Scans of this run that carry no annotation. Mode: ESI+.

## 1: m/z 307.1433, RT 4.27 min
strong (>30%): 209.0688 191.0580
medium (5-30%): 173.0498 155.0371 227.0796
weak (<5%): 210.0682 134.0170 133.0200 192.0660 191.0266 79.0529 128.9848 137.0961 209.0352 139.0341

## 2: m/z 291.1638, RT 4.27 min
strong (>30%): 193.0913 175.0795 194.0891
medium (5-30%): 195.0891 273.1505 191.0575 157.0708 139.0594 255.1415 275.1500 209.0695 256.1526 274.1503 231.1112 177.0814 105.0347 160.9925 210.0702
weak (<5%): 213.0982 139.0052 199.0757 170.0623 176.0858 173.0667 230.0733 155.0418 196.0892 96.0729

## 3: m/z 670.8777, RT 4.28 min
strong (>30%): 181.0456 667.8953
medium (5-30%): 283.1770 133.0878 668.9034 175.1024 132.8874 188.1031 391.1431 145.0923 221.1410 315.1752 368.1400 177.1127 477.0903 314.0921 659.3863 219.1380 347.1696 184.0686 379.2271 520.3043 225.1284 453.0964 183.0320 277.0993 472.7305 337.1055

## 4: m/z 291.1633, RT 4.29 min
strong (>30%): 193.0916
medium (5-30%): 194.0962 209.0711 175.0816 231.1070 195.0894 273.1536 255.1401 157.0689 191.0569 213.0983 176.0831
weak (<5%): 190.9579 177.0749 155.0386 237.1383 158.0743 197.0100 212.0631 215.0269 183.0345 82.9791 143.9953 174.0445 232.1084 274.1515 135.0495 195.1580

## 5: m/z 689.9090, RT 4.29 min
strong (>30%): 133.0868 177.1090 681.3917 283.1782 166.0901 689.9087 89.0607
medium (5-30%): 233.0769 221.1313 188.1021 311.1986 265.1707 117.0895 315.1964 365.1354 459.2581 243.1501 437.2327 686.7643 167.1108 522.9394 232.1323 337.1058 401.0766 179.1028 372.2233 349.1027 392.2268

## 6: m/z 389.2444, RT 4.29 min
strong (>30%): 193.0903
medium (5-30%): 273.1572 175.0798 209.0690 275.1556 255.1465 231.1089 194.0905 197.0163 173.0043 195.0924 138.1275 153.0184 254.9557 259.0812 104.0571 181.0491 192.0591 291.1741 79.0568 259.1090 166.0377 217.0954 250.0902 227.0824 95.0485 252.0769 191.0185

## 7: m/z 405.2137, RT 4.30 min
strong (>30%): 209.0683
medium (5-30%): 191.0588 227.0790 181.0463
weak (<5%): 197.0134 155.0348 349.1377 307.1384 147.0821 249.0326 182.0708 173.0480 105.0339 287.1151 292.8111 137.0589 199.0437 215.8945 331.1452 225.0566 289.1268 210.0770 258.0046 155.0189 337.1023 121.0651 182.0452 363.2736

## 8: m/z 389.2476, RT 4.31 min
strong (>30%): 389.2491
medium (5-30%): 193.0887 123.0431
weak (<5%): 273.1565 209.0696 258.1564 175.0748 305.2173 274.0993 207.1031 271.1732 291.1626 188.1318 364.1706 163.0755 167.0706 132.0185 387.2250 227.1376 267.1772 292.9884 216.1166 176.0479 159.0778 285.0646 253.0777 241.1334 173.0462

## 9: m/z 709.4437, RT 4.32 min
strong (>30%): 365.1335 133.0820
medium (5-30%): 177.1117 366.1331 232.1251 81.0350 337.1048 239.1521 351.1740 89.0584 250.1376 692.9127 177.0554 403.2983 622.0873 579.4893 365.2850 670.8928 505.1339 221.1378 189.0965 678.8568 121.0612 197.1159 352.2082 655.3749 623.3414 210.1094

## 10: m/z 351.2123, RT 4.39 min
strong (>30%): 351.2145
medium (5-30%): 349.1945 333.2028 205.1265 81.0729 226.0568 107.0474 193.0385 200.9969 115.0569 194.0191 133.0610
weak (<5%): 293.1326 297.0463 253.1417 286.0979 142.0475 331.1771 231.0487 268.0729 332.9809 218.1883 217.0033 197.0117 207.1311 169.0658 177.0547 234.1165

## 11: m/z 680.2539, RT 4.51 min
strong (>30%): 365.1344 337.1033
medium (5-30%): 366.1394 338.1059 335.1787
weak (<5%): 244.1033 233.0806 363.2455 452.2195 367.1393 201.1247 336.1829 414.9550 370.1981 265.1371 341.1966 501.2939 105.0362 366.2058 511.3150 572.3154 446.0599 598.3702 563.3410 383.0437 277.1506 182.0578 481.5367

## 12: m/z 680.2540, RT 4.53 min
strong (>30%): 365.1346 337.1018
medium (5-30%): 366.1356 338.1057 336.1857 335.1812
weak (<5%): 233.0771 367.1382 379.2068 506.5968 225.1619 116.9859 243.0997 391.2139 117.0682 81.0264 658.3709 367.1659 431.1185 353.1873 236.1894 405.7657 576.1870 343.2246 422.5095 587.1308 259.1545 283.0941

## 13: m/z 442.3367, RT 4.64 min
strong (>30%): 233.0781
medium (5-30%): 164.1132 217.0851 151.0358 234.0833 84.0791 272.0923 352.9665 191.1472 247.1285 322.0401 236.9535 281.1395 331.1341 426.1441 144.0996 179.0718 203.0559 282.9229 201.0738 180.0976 185.0157 173.0582 175.1358 231.0874 316.1541 322.9825 167.0527

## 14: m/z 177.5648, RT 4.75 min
strong (>30%): 105.0331
medium (5-30%): 149.0130 91.0560 151.0298 167.0206 134.0106 136.0469 157.0438 133.0156 98.9844 165.0118 152.0259
weak (<5%): 127.0371

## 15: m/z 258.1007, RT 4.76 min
strong (>30%): 105.0328
medium (5-30%): 215.0230 163.0766
weak (<5%): 106.0375 197.0185 160.9898 164.0772 178.9974 119.0835 121.0994 205.1250 254.0955 197.0678 216.0276 240.8580 225.1461 105.0789 133.0172 220.1043 111.0427 198.0147 179.0251 116.0008 183.0494 161.0638 203.0840

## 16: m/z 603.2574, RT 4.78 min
strong (>30%): 365.1345
medium (5-30%): 261.1084 366.1422
weak (<5%): 337.1006 179.0337 188.1149 151.0722 396.9975 409.0012 278.8745 169.0495 165.0483 218.0141 291.1629 510.2612 295.0745 358.2131 287.1245 267.1545

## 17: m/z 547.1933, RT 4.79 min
strong (>30%): 337.1025
medium (5-30%): 233.0782 338.1104 261.1083
weak (<5%): 335.1749 339.1396 307.1476 181.0994 307.1849 262.1223 439.4353 232.1784 398.7722 295.1366

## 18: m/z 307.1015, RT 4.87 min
strong (>30%): 199.0436 105.0322 200.0446
medium (5-30%): 181.0366 135.0500 239.0773 163.0238 119.0599 223.0702 226.0340 93.0657 135.0144 305.1559 136.0509 215.0280 176.1234 221.0643 210.9531 217.0754 151.0416 248.0172 254.0639 121.0901 120.0415 189.0132 106.0702 151.0721 184.0064

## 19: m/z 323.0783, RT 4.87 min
strong (>30%): 215.0202 197.0107
medium (5-30%): 160.9860 233.0332 202.0158 240.0774 199.0493 147.9773 133.1072 229.0581 180.0046 161.0160 130.9999 149.0149 205.0912 191.1894 163.0030 175.0252 105.0311 197.9839 178.9969 97.0277 202.0965 259.1179 216.0222 221.0686 321.1362 206.9290

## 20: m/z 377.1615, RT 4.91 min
strong (>30%): 258.1006 295.0853 215.0221
medium (5-30%): 197.0826 277.0735 197.0111 313.0954 105.0325 209.0708 160.9899 216.0253 173.0473 259.1054 179.0012 191.0612 206.0866 296.0881 289.1297
weak (<5%): 255.0528 319.0469 314.0955 233.0331 198.0159 278.0773 198.0838 163.0760 239.0798 307.1371

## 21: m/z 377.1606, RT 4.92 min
strong (>30%): 258.1004 295.0840 215.0211 313.0947 197.0816
medium (5-30%): 277.0733 105.0336 197.0126 179.0014 209.0677 206.0858 160.9906 191.0591 233.0323 296.0886 255.0533 259.1063
weak (<5%): 136.0643 163.0760 145.0704 173.0477 289.1300 216.0258 207.0531 278.0777 314.0957 319.0518 200.0556

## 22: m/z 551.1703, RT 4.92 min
strong (>30%): 295.0843 313.0960 331.0603 215.0221
medium (5-30%): 197.0109 313.0516 333.0577 296.0847 261.1079 332.0632 277.0750 314.1009 255.0535 515.1913 233.0309 179.0013 160.9881 163.0757 399.1084 417.1243 216.0261 237.0406 310.1053 349.0717
weak (<5%): 256.0547 219.0305 442.1195 313.1559

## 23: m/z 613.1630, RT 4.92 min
strong (>30%): 393.0510 375.0415
medium (5-30%): 394.0559 313.0954 271.0127 376.0422 261.1065 295.0844 215.0188 395.0502 289.0209
weak (<5%): 253.0029 331.0796 375.1750 329.0867 456.0946 377.1934 335.0377 377.0408 277.0703 378.1970 149.0592 255.0503 330.0819 191.0589 353.0429 99.0774 179.0788

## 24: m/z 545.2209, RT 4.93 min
strong (>30%): 307.1012 279.1065
medium (5-30%): 239.0768 309.0993 308.1016 297.1183 261.1022 280.1102 221.0652 163.0755 383.1345 241.0751 309.1656 203.0593 240.0737
weak (<5%): 298.1196 105.0332 337.1044 309.1988 499.2118 199.0498 384.1323 400.1191 223.0650 164.0782 491.2189 227.0458 307.2893

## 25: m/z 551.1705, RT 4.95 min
strong (>30%): 215.0209 313.0933 295.0844 331.0608
medium (5-30%): 197.0107 333.0542 313.0547 314.0992 277.0779 163.0759 179.0011 515.1935 261.1123 160.9895 332.0670 233.0313 315.0454 198.0112 255.0479 324.0832 296.0873 237.0394 399.1347 216.0280 313.1782 313.1371 99.0821 417.1234

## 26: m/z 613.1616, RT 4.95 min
strong (>30%): 393.0511 375.0401
medium (5-30%): 313.0945 375.2143 376.0441 261.1126 295.0864 375.1756 271.0163 215.0212 393.1002 199.0434 376.2154 389.2003 395.0591 277.0740 409.2124 377.1791 371.1884 394.0502 253.0108 243.0665 369.1830 373.1660 218.0815 376.2002 353.0454
weak (<5%): 239.0721

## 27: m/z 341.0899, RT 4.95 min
strong (>30%): 215.0213 197.0124 105.0337 178.9981 160.9914
medium (5-30%): 202.0108 163.0661 233.0329 201.0783 161.9944 165.0735 334.9953 97.0611 239.0652 227.1392 339.2224 295.0832 311.0819 237.0218 235.0069 191.0666 229.1253 179.9962 229.0819 211.0271 151.0430 237.0603 243.0877

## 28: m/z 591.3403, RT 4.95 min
strong (>30%): 353.2273 261.1093
medium (5-30%): 354.2302 371.2288 335.2027 262.1149 372.2260 271.1397 337.2062 336.2089 253.1286
weak (<5%): 355.2171 373.2291 317.1973 351.1835 243.1450 261.1504 374.2211 231.1077 241.0869 355.1398 387.2034 296.1534 272.1379 318.2006 369.1970

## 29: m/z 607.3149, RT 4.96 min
strong (>30%): 387.2039 369.1934
medium (5-30%): 388.2043 366.1377 370.1986 365.1359 261.1058 247.0867 389.2117 607.3149 287.1183 262.1106 367.1411
weak (<5%): 367.1986 351.1872 274.1107 270.1067 269.1055 397.0252 187.0822 352.1956 229.0787 365.1876 393.0471 151.1167 521.0855 213.0815 337.1107

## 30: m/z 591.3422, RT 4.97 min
strong (>30%): 261.1089 353.2271
medium (5-30%): 371.2285 354.2299 262.1124 335.2010 271.1385 351.2141 591.3373
weak (<5%): 317.1914 355.2144 351.1784 231.1074 337.1065 372.2369 251.1267 404.1706 209.1168 448.2293 128.0804 291.1228 401.1839 324.0573 261.2088 273.1398 293.1571 155.0814 464.8744

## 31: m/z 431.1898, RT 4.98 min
strong (>30%): 239.0751 199.0440 261.1066 105.0322 221.0662
medium (5-30%): 279.1046 263.0796 201.0384 239.1150 431.1897 181.0350 201.0966 203.1153 351.1810 241.0734 369.1907 200.0465 165.0240 298.1199 235.0407 237.0612 249.0979 133.1033 119.0311 163.0679 352.1822 191.1034 247.1162

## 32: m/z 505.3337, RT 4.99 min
strong (>30%): 505.3332 267.1550
medium (5-30%): 261.1059 215.0212
weak (<5%): 265.1372 149.0555 249.1071 447.1727 268.1564 265.1764 227.1255 351.1958 197.0110 279.0954 207.1340 165.9678 285.0464 465.1859 239.0845 503.2654 295.0860 397.0776 419.1264 357.2878 159.1171 178.9993 281.1064 385.2978

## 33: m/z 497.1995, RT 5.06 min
strong (>30%): 261.1085
medium (5-30%): 259.0930 497.2005 262.1075 437.1765 377.1554
weak (<5%): 175.1149 257.1110 438.1835 260.0934 131.0848 317.1296 259.0611 318.1443 142.9387

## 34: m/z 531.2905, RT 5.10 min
strong (>30%): 261.1099 293.1679
medium (5-30%): 235.1268 295.1532 291.1569 293.1397 333.0889 179.1063 130.0988 319.1606 415.2262 151.0885 275.0844 363.1386 516.2319 279.0918 202.1129 221.1173 165.0845 347.1700 489.0204 195.1044 260.9662 300.1648 235.0954 338.8227 168.0301 326.9604

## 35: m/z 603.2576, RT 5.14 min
strong (>30%): 365.1346 366.1361
medium (5-30%): 261.1071 259.0945 367.1347 331.1208
weak (<5%): 369.0872 145.0874 245.1096 337.1105 139.0707 293.1784 160.9956 243.0985 309.1312 305.1672 145.1112 591.2797 128.1124 364.8483 196.0862 149.0581 183.1349 513.3307 237.1768 271.1871 408.1495 388.9581

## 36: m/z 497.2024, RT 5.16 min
strong (>30%): 261.1078 259.0917
medium (5-30%): 260.0956 437.1777 377.1504
weak (<5%): 175.1105 262.1155 257.1144 497.1987 413.1686 109.0654 119.0851 460.2705 438.1789 337.1096 235.1329 263.1086 167.0644 251.0219 378.1547 283.0791

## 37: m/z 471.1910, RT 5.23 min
strong (>30%): 261.1093 227.0569
medium (5-30%): 245.0675 233.0769 301.0974 263.0775 234.0781 262.1150 259.0993 271.1228 113.0654 225.0274 209.1316 210.0476 241.0670 117.0681 269.1374 298.8944
weak (<5%): 333.1689 163.0853 177.1261 263.1124 229.0641 140.1144 249.0385 334.8967 111.0842 265.1706

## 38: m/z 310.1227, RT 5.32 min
strong (>30%): 166.9553 116.0169 118.0320 100.0224
medium (5-30%): 86.9895 215.0190 117.0133 105.0323 102.9875 209.0339 98.9968 116.0389 99.0294 107.0852 115.9826 217.0795 138.9593 217.0326 282.8426 135.0109 184.9633 149.0717 179.1081 237.0325 251.0743 189.1075 275.8976 105.0675

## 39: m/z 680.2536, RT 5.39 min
strong (>30%): 365.1328 337.1022
medium (5-30%): 366.1391 367.1203 338.1073
weak (<5%): 189.1073 237.1473 415.0765 409.2084 160.1154 353.1665 217.1187 259.2646 176.1094 479.2154 119.0884 621.1992 344.2103 613.3220 664.4108 366.2657 329.2038 187.1053 416.2566 195.1151 499.2777 531.2692 380.1365

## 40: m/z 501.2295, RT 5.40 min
strong (>30%): 261.1097
medium (5-30%): 262.1118 95.0489 179.1035 263.1205 105.0350 233.0750 263.1606 239.1073 297.1031 117.0744 280.8669 132.0579 385.8166 313.1383 208.0605 245.1335 190.1673 247.0944 284.8668 268.9428 428.0747 486.1675 193.1241 124.0523 480.2168
weak (<5%): 219.0528 408.2358

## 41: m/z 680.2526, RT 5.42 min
strong (>30%): 365.1352 337.1041
medium (5-30%): 366.1357 338.1040 367.1191 105.0690
weak (<5%): 243.1327 364.1840 147.0794 405.0049 497.9348 593.6854 279.1550 516.5417 474.5492 677.4213 163.0710 467.9505 248.9474 388.9806 168.0917 471.0953 285.1330 396.6834 298.1535 318.0674 369.6942 478.4139

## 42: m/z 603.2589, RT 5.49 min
strong (>30%): 365.1362 261.1095
medium (5-30%): 337.1038 366.1324 262.1132 329.0526 307.1388 431.2268 293.1281 219.0636 601.4870 177.0860 166.0756 120.0862 483.3388 123.1193 227.0838 143.0855 267.0460 306.1010 324.9236 398.0836 287.0806
weak (<5%): 244.0941 291.1616 363.2130 283.0442 187.1050

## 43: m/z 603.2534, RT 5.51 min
strong (>30%): 365.1352
medium (5-30%): 261.1066 337.0980 366.1424 205.1197 227.1429 355.2039 228.1532 300.8429 179.1049 111.0884 278.1889 509.9598 149.0841 369.8697
weak (<5%): 143.0886 189.1132 310.1368 193.0841 211.0930 203.0568 329.1731 353.1016 359.1872 415.0677 428.9723 139.0847 569.6448

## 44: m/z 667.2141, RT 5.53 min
strong (>30%): 353.0992 337.1039
medium (5-30%): 354.1009 338.1046 609.2487
weak (<5%): 549.2293 227.1438 335.2145 355.1003

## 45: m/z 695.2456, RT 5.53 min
strong (>30%): 365.1342 353.0976
medium (5-30%): 366.1391 354.1041 337.1032
weak (<5%): 125.1003

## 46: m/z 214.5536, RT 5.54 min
strong (>30%): 121.0280 197.0137
medium (5-30%): 160.9914 111.0458 179.0046 139.0517 77.0306 184.0055 99.0417 165.9969 122.0299 140.9966 149.0592 105.0371 118.9819 174.0578 151.1128 179.9831 195.2298 108.9967 202.0062 161.0452 167.0319 189.1142 169.0285 184.9902 193.0361 208.9579

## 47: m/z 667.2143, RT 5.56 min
strong (>30%): 353.0983 337.1034
medium (5-30%): 354.0997 609.2501 338.1055
weak (<5%): 549.2292 355.1044 227.1426 169.0974 610.2531

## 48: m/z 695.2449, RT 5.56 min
strong (>30%): 353.0970 365.1354 366.1355
medium (5-30%): 354.1023 367.1389 365.1921
weak (<5%): 205.0802 525.2072 387.2027 363.1818 333.2077 121.1010 421.0338 337.0977 235.0900 355.1103 581.8383 199.1433 385.1957 445.1948 263.0842 363.1185 507.0208

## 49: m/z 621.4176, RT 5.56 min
strong (>30%): 621.4172
medium (5-30%): 353.0976
weak (<5%): 354.1040 175.1358 293.1678 337.1046 395.0791 165.0475 387.1876 392.1296 205.1242 365.1445 228.1336 183.1030 408.2213 304.0953 293.1349 411.0551 198.0596 283.0837 437.0747 565.2292 570.2283 399.1947 464.9834 384.1731 228.8931 298.1128

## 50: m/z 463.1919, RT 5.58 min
strong (>30%): 463.1916
medium (5-30%): 347.1072 233.0779 222.1007 275.1681 215.0185 321.1505 393.1068 268.0639 99.0426 303.0190 375.1442 240.8664 461.3734 385.0033 111.0749
weak (<5%): 297.0488 105.0397 115.0551 306.8416 262.1095 261.1216 320.9333 307.1006 157.0980 393.1911 366.8771 253.1436

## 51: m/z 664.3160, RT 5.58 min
strong (>30%): 353.0988 337.1045
medium (5-30%): 354.1028 227.1425 338.1024 287.1634 169.1002
weak (<5%): 209.1321 133.1044 153.0682 95.0499 173.0931 147.1138 421.1927 305.2072 365.1265 185.1292 334.1635 229.1567 407.2101 199.1480 347.1869 232.1340 354.0607 170.1040 336.1878 609.2406 390.9734

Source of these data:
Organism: Homo sapiens
Acquired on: maXis
Study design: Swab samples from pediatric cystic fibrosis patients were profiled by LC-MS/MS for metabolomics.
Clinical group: pediatric cystic fibrosis
Method: maXis LC-MS/MS
Study: Pediatric CF samples
Tags: Cystic fibrosis, pediatric
